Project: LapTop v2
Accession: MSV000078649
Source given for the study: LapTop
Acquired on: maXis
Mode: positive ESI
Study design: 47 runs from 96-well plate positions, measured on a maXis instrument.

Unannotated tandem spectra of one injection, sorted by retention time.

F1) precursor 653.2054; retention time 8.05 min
ABUNDANT: 653.200. LESS ABUNDANT: 169.123 203.117 227.002 254.244 337.179 363.031 395.464 401.323 563.549 574.565 583.042 583.537 591.524 619.560 621.039 628.500 630.226 631.190 649.606 650.049 650.583 650.601 650.620 651.051 651.236 651.523 651.615.

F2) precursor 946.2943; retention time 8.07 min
ABUNDANT: 227.011 237.207 250.223 255.183 302.298 380.870 431.080 433.354 449.460 491.481 499.493 550.386 677.673 736.706 737.718 860.736 899.187 900.648 909.308 942.666 943.022 943.194 943.783 943.842 943.899 944.126 944.438 944.792.

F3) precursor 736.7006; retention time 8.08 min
ABUNDANT: 113.053 185.095 186.089 233.135 320.332 381.106 401.322 464.432 465.388 482.430 535.567 556.620 563.178 601.609 645.613 663.660 695.305 705.130 718.356 718.746 732.665 733.693 733.713 733.741 734.158 734.645 734.698 735.164.

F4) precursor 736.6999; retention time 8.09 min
ABUNDANT: 185.089 297.214 305.238 321.341 396.356 464.426 479.488 482.435 564.975 591.572 663.643 695.114 697.618 704.674 706.675 717.699 732.757 733.146 733.664 733.689 733.740 733.881 734.718 734.767. LESS ABUNDANT: 298.274 492.502 612.563 665.637.

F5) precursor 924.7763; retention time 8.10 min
ABUNDANT: 922.253 923.260. LESS ABUNDANT: 152.016 203.176 227.017 261.182 266.035 363.025 431.018 459.459 465.480 468.385 482.355 505.519 558.616 736.737 769.938 890.784 909.531 920.827 920.899 921.677 921.728 921.892 922.778 922.874 922.992 923.132.

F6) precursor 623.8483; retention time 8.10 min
ABUNDANT: 587.527 621.564 621.617. LESS ABUNDANT: 121.130 148.973 173.165 227.028 256.310 295.779 355.308 379.340 389.658 418.373 430.381 491.739 563.578 574.878 588.041 588.538 591.079 598.023 608.544 620.617 621.072 621.264 621.807 622.211.

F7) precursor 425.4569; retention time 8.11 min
ABUNDANT: 425.460. LESS ABUNDANT: 107.111. LOW ABUNDANCE: 95.120 107.095 109.094 109.128 115.083 119.114 129.108 131.121 135.115 142.112 145.134 147.149 159.119 159.155 183.171 187.192 196.173 199.184 227.246 263.054 267.176 269.241 383.385 393.442 407.261 411.459.

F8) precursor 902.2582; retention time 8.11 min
ABUNDANT: 902.263. LOW ABUNDANCE: 227.004 359.752 363.015 394.915 402.041 425.476 431.013 471.051 477.476 478.477 843.911 847.271 880.758 881.502 887.979 897.820 898.649 898.779 899.262 899.493 899.799 899.846 900.167 900.279.

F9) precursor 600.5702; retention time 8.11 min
ABUNDANT: 173.195. LESS ABUNDANT: 115.139 174.195 185.177 214.206 227.001 231.251 243.742 255.214 272.261 289.301 311.291 317.246 345.285 347.361 371.327 429.383 430.377 446.425 485.459 487.440 561.520 597.547 597.594 598.512.

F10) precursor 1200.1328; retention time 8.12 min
ABUNDANT: 1200.139. LOW ABUNDANCE: 175.149 178.970 227.000 263.228 275.159 297.194 336.068 338.058 363.014 389.225 403.357 558.988 613.464 738.711 760.105 797.721 869.223 904.829 906.630 942.187 945.492 1001.774 1148.960 1197.311 1197.460 1198.127 1198.188.

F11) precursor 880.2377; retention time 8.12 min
ABUNDANT: 451.460 452.464 880.245. LESS ABUNDANT: 453.468 469.473. LOW ABUNDANCE: 450.304 465.478 470.040 470.482 492.486 789.810 808.787 809.793 843.166 872.304 876.802 877.240 877.599 877.780 878.452 878.591.

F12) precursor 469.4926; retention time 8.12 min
ABUNDANT: 469.493. LESS ABUNDANT: 95.103 169.800 217.153 227.006 288.327 293.966 322.254 333.663 406.859 427.397 465.422 467.491. LOW ABUNDANCE: 357.857 402.790 456.074 464.029 466.454.

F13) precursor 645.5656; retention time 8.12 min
ABUNDANT: 611.566 612.068 612.570. LESS ABUNDANT: 613.067 643.600. LOW ABUNDANCE: 130.017 229.155 361.284 579.551 601.507 601.543 601.598 610.516 610.915 611.058 611.916 612.270 612.665 614.065 631.189 642.099 642.561 642.605 643.897.

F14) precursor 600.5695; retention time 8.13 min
ABUNDANT: 117.110 173.183 231.234 371.304 429.348. LESS ABUNDANT: 115.131 174.186 185.165 214.190 255.231 289.281 311.272 313.259 317.228 345.260 369.318 370.322 372.311 387.340 427.369 430.354 445.388 485.425 488.408 597.549 598.527 598.983 600.572.

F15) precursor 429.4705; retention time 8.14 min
ABUNDANT: 105.089 143.104 145.122 159.143 171.147 173.164 175.139 199.180 393.420 411.433 412.430. LESS ABUNDANT: 95.100 97.081 109.118 127.076 145.092 149.120 157.126 160.114 161.127 187.180 189.162 211.181 225.206 229.230 252.231 271.259 344.379.

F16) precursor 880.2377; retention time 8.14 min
ABUNDANT: 451.431. LESS ABUNDANT: 452.431 453.434 469.442 877.713. LOW ABUNDANCE: 226.995 266.005 453.487 454.431 470.448 876.729 876.744 877.202 877.548 877.774 878.241 878.738.

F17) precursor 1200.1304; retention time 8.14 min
ABUNDANT: 93.871 162.160 266.009 337.217 389.324 423.447 481.390 485.969 566.990 611.533 617.532 621.571 629.589 693.552 719.978 762.611 857.671 1003.785 1145.723 1153.260 1192.377 1195.972 1196.979 1197.062 1198.042 1198.197.

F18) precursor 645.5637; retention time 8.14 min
ABUNDANT: 611.525 612.028. LESS ABUNDANT: 612.528 613.030. LOW ABUNDANCE: 347.276 642.568 643.557.

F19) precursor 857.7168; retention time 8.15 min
ABUNDANT: 133.107 299.180 333.277 425.415 434.427 441.375 721.590 722.074 773.904 791.666 854.725 855.189 855.570 855.702. LESS ABUNDANT: 197.125 219.182 429.449 517.465 518.026 577.494 731.927 837.633 842.625 853.698 855.774.

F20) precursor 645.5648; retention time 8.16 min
ABUNDANT: 611.550 612.052 612.554. LESS ABUNDANT: 613.055 643.601. LOW ABUNDANCE: 613.560 642.577.

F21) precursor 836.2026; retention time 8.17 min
ABUNDANT: 227.001 363.002 430.999 499.005 593.652 611.562 624.892 635.135 701.131 751.153 769.527 791.681 800.206 806.734 809.210 814.042 818.440 822.319 832.537 832.713 832.771 833.225 833.728 834.230.

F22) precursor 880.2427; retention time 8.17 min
ABUNDANT: 224.919 226.998 431.001 451.450 836.164 846.259 846.671 847.176 847.679 848.191 876.721 876.774 877.268 877.680 877.779 878.740. LESS ABUNDANT: 135.032 266.012 452.446 473.004 534.415 606.007 808.750 812.675 823.009 844.715 877.200 878.525.

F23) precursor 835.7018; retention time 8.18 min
ABUNDANT: 227.010 363.020 431.019 802.239 831.803 832.586 832.746 832.783 833.242 833.771 834.194. LESS ABUNDANT: 158.999 198.029 277.212 387.277 565.456 606.503 612.096 632.287 633.579 679.948 801.550 814.603 831.758 833.602.

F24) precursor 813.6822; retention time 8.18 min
ABUNDANT: 119.042 227.002 240.134 261.254 266.027 315.741 391.349 428.378 559.532 573.530 601.545 618.551 639.131 647.545 675.638 781.221 803.240 806.195 807.196 809.761 809.837 810.713 810.775 811.223 811.500 811.730 812.108. LESS ABUNDANT: 45.903.

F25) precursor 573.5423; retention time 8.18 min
ABUNDANT: 317.250. LESS ABUNDANT: 315.242 318.252 319.260 571.591. LOW ABUNDANCE: 64.990 135.123 137.140 168.151 176.060 240.945 250.201 257.303 277.213 297.355 307.263 316.231 324.214 335.267 371.246 399.371 504.511 531.498 532.539 536.452 538.514 571.527 571.839.

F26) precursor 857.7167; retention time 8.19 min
ABUNDANT: 431.019 441.407 442.402 493.375 813.712 824.689 825.184 825.685 854.486 854.612 854.766 855.881. LESS ABUNDANT: 221.743 227.012 289.179 314.315 317.255 381.287 532.420 647.072 684.347 745.688 792.707 792.772 826.263 835.024 855.123 855.804.

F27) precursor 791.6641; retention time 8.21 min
ABUNDANT: 787.689 787.724 788.680 789.004 789.173 789.690 789.715. LESS ABUNDANT: 127.107 133.111 177.144 207.145 229.191 255.184 266.019 365.207 377.300 441.388 517.502 533.496 655.582 683.183 721.776 774.705 789.092 789.218 789.909 790.135.

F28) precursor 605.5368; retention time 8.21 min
ABUNDANT: 151.110 161.093 163.111 179.108 189.089 225.121 318.237 433.342 493.373 545.491 546.507 602.560 603.545. LESS ABUNDANT: 90.119 109.077 173.086 193.203 198.127 226.993 320.753 347.285 394.361 434.347 517.529 562.959 574.512 601.536 602.610.

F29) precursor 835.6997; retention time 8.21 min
ABUNDANT: 226.998 363.002 431.011 802.635 831.700 833.188 833.229 833.719 833.760. LESS ABUNDANT: 452.474 493.340 497.460 519.417 541.673 567.008 611.540 634.998 681.593 702.995 709.080 768.691 811.907 831.750 832.634 832.713 832.740 834.076 834.180.

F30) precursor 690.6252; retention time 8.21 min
ABUNDANT: 151.137 159.003 162.141 193.956 216.967 227.006 243.221 261.207 281.157 361.306 380.325 407.328 443.433 534.421 545.005 611.547 611.933 612.068 620.062 645.200 668.916 672.187 678.140 687.624 688.066 688.260 688.604 688.782.

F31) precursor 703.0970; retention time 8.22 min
ABUNDANT: 226.997 228.007 295.000 355.283 361.308 362.997 417.305 419.325 699.612 700.110 700.615 700.650 701.119. LESS ABUNDANT: 275.144 321.252 337.166 349.335 365.333 384.363 421.345 430.996 565.523 633.594 678.533 679.979 689.591 696.837 701.507.

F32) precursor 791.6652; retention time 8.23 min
ABUNDANT: 226.987 655.553 787.681 788.663 789.135 789.655 790.155. LESS ABUNDANT: 266.011 283.325 284.960 336.326 381.246 392.280 455.342 712.866 723.613 726.551 726.635 746.816 782.552 787.935 788.089 788.148 790.007 790.046.

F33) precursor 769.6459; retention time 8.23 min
ABUNDANT: 226.987 362.982 430.984 533.469 766.627 767.138 767.629. LESS ABUNDANT: 156.938 158.992 300.187 307.253 338.243 489.684 498.972 513.464 629.777 633.542 635.003 662.049 703.541 703.646 735.627 745.947 750.086 765.635 766.983 767.537 767.906.

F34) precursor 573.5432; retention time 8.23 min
ABUNDANT: 317.225 318.228. LESS ABUNDANT: 319.235. LOW ABUNDANCE: 68.924 93.082 95.001 99.060 131.106 149.161 151.104 151.990 153.073 167.133 191.137 197.158 198.002 250.203 255.197 262.079 266.005 275.154 291.232 292.267 551.470 551.792 552.794 571.478 571.565.

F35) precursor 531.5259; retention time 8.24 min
ABUNDANT: 275.206 529.465. LESS ABUNDANT: 51.053 94.088 123.064 158.995 191.131 195.948 199.224 229.068 249.193 251.087 252.889 256.262 261.227 262.191 276.207 277.265 306.191 393.174 466.436 473.477 499.129 511.538 528.959 529.201 529.517 529.532.

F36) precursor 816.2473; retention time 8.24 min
ABUNDANT: 813.635 814.130 814.638. LESS ABUNDANT: 225.195 226.990 365.192 452.140 505.470 540.094 574.501 676.603 765.242 773.612 778.659 779.654 780.162 780.484 780.577 781.090 781.589 781.681 790.874 791.114 813.698 813.711 813.782 813.963 814.354.

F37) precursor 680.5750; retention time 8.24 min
ABUNDANT: 365.194 611.526 677.077 677.569 677.589 678.061 678.272 678.578. LESS ABUNDANT: 158.987 179.107 219.141 226.994 245.154 247.098 327.267 337.162 401.298 429.327 573.447 573.520 584.539 612.042 640.051 661.047 676.170 678.259 679.041 679.056.

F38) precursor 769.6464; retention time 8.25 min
ABUNDANT: 226.990 300.177 362.982 371.284 415.740 430.987 498.982 684.562 692.875 722.728 728.063 731.581 736.115 737.099 744.960 765.629 766.158 766.645 767.133 767.239 767.467 767.639 767.662 767.673 768.119.

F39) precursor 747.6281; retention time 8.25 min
ABUNDANT: 226.989 679.576 679.653 743.660 744.360 744.626 744.969 745.121 745.641 746.110. LESS ABUNDANT: 315.705 413.449 435.296 476.216 645.596 660.848 674.542 675.611 709.510 710.504 729.109 740.407 744.296 745.231 745.934.

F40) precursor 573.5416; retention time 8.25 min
ABUNDANT: 317.225 318.233. LESS ABUNDANT: 144.976 241.161 241.266 291.215 311.240 315.211 319.244 319.293 335.235 505.477 571.487 571.494. LOW ABUNDANCE: 85.927 128.898 191.066 205.116 243.154 259.199 283.298 332.236 336.246 429.422 517.506 557.531 567.696 571.791.

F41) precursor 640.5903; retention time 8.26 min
ABUNDANT: 227.125 241.127 266.011 293.233 299.203 395.991 411.435 573.509 575.524 611.524 619.846 633.131 637.002 637.498 637.555 637.892 637.999 638.521 638.576 638.838 639.026. LESS ABUNDANT: 187.033 319.258 395.422 574.663 618.985 620.480 638.462.

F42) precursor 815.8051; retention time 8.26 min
ABUNDANT: 533.366 599.523 779.165 781.079 786.667 813.631 813.721 814.141. LESS ABUNDANT: 158.994 397.108 508.408 535.414 566.985 571.117 612.797 661.201 666.344 671.549 679.631 728.503 767.704 779.651 795.001 803.502 810.654 811.984 812.709 813.181.

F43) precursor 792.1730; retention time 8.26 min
ABUNDANT: 519.496 548.506 755.570 758.577 762.243 788.669 788.778 788.823 789.123 789.696 789.965 790.006 790.120. LESS ABUNDANT: 214.226 365.248 517.449 517.500 547.449 618.471 639.517 661.579 706.605 749.308 771.135 788.092 788.587 789.187 790.174.

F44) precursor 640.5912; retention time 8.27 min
ABUNDANT: 199.993 209.122 266.011 266.041 293.225 361.260 573.536 611.539 622.564 636.578 637.003 637.541 637.576 638.570 638.903. LESS ABUNDANT: 554.456.

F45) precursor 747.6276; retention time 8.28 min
ABUNDANT: 226.993 299.192 313.244 401.298 517.481 679.659 679.690 680.685 743.646 743.691 744.169 744.494 744.651 745.128 745.494 745.667. LESS ABUNDANT: 437.315 463.350 547.463 568.943 613.059 661.596 694.570 709.511 716.900 722.651 727.593 737.832.

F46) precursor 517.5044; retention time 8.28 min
ABUNDANT: 233.160. LESS ABUNDANT: 234.162 235.174 251.113 261.198 262.201 515.449. LOW ABUNDANCE: 63.976 95.884 105.093 147.104 159.002 166.945 187.795 188.015 194.045 199.187 217.150 226.993 236.166 251.160 252.090 258.202 308.183 311.182 451.336 489.491 515.978.

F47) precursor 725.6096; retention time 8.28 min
ABUNDANT: 226.994 269.004 359.264 385.315 389.935 522.426 536.086 640.573 641.578 646.199 654.592 661.632 672.737 685.566 686.584 689.610 695.068 709.465 721.638 721.688 722.280 722.612 723.123 723.618 723.662 723.675.

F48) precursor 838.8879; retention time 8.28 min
ABUNDANT: 226.992. LESS ABUNDANT: 98.874 130.015 155.097 158.995 217.226 233.125 266.008 337.306 361.040 365.200 366.197 430.988 520.478 668.252 683.472 736.924 757.654 775.716 801.703 802.702 804.019 808.191 810.187 835.655 836.160 836.726 837.213.

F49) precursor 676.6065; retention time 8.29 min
ABUNDANT: 640.569 641.070 641.572. LESS ABUNDANT: 226.996 261.158 266.016 323.319 337.168 379.362 470.020 608.582 611.534 612.508 642.075 642.573 673.587 673.646 674.064 674.598 674.639 674.913. LOW ABUNDANCE: 117.013 193.226 417.300 620.764 628.532 638.543 674.523.

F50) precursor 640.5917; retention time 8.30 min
ABUNDANT: 640.587 641.088. LOW ABUNDANCE: 639.594 640.073.

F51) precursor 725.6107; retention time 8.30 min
ABUNDANT: 725.604. LESS ABUNDANT: 640.588 722.636 723.627 723.702. LOW ABUNDANCE: 53.920 121.128 166.130 226.999 271.250 293.202 388.943 545.683 641.074 643.490 660.555 685.603 686.596 703.189 703.236 704.091 704.476 721.644 721.696 722.716 722.852 723.134 723.841.
